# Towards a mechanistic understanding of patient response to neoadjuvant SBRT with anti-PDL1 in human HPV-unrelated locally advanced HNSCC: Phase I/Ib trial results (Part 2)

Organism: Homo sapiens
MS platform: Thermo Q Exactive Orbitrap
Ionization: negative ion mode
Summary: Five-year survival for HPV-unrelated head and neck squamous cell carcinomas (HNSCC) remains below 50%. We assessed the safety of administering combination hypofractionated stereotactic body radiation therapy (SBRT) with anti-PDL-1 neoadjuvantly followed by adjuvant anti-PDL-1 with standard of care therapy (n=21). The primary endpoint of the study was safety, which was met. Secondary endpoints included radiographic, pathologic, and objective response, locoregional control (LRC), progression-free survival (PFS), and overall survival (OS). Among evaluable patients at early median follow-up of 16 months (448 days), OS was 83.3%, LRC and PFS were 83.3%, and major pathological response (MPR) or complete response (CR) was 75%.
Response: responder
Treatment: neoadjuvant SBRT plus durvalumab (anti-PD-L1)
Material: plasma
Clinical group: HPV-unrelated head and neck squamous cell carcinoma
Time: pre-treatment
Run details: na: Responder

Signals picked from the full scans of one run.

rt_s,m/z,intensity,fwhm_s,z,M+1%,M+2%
50,124.982,1.6e4,5,-,-,-
50,272.922,1.4e4,3,-,-,-
50,244.874,1.4e4,2,-,-,-
50,310.877,1.3e4,2,-,-,-
50,427.011,1.3e4,5,-,-,-
50,156.964,1.0e4,3,-,-,-
50,240.947,8.8e3,2,-,-,-
51,182.988,2.2e4,5,-,-,-
51,405.028,1.7e4,9,-,-,-
51,137.891,1.2e4,4,-,-,-
51,178.902,1.1e4,4,-,-,-
51,334.930,1.0e4,3,-,-,-
51,99.990,6.9e4,3,-,-,-
51,97.003,5.0e4,7,-,-,-
51,66.008,5.0e4,7,-,-,-
51,80.000,4.0e4,5,-,-,-
51,194.905,1.8e4,6,-,-,-
51,107.995,1.4e4,6,-,-,-
51,262.907,1.1e4,4,-,-,-
51,268.959,9.0e3,4,-,-,-
52,136.890,1.2e5,4,-,-,-
52,148.043,2.1e4,3,-,-,-
52,156.920,1.2e4,9,-,-,-
52,156.942,1.1e4,4,-,-,-
52,136.014,1.4e4,3,-,-,-
52,250.975,1.1e4,7,-,-,-
53,248.054,1.2e5,2,-,-,-
53,170.079,1.0e5,3,-,-,-
53,238.067,9.0e4,2,-,-,-
53,202.048,7.3e4,2,-,-,-
53,278.938,6.0e4,2,-,-,-
53,135.893,4.6e4,4,-,-,-
53,243.062,4.6e4,2,-,-,-
53,188.045,4.0e4,2,-,-,-
53,212.090,3.2e4,2,-,-,-
53,266.062,2.9e4,3,-,-,-
53,276.044,2.8e4,2,-,-,-
53,118.925,2.7e4,14,-,-,-
53,240.995,2.7e4,2,-,-,-
53,270.036,2.7e4,2,-,-,-
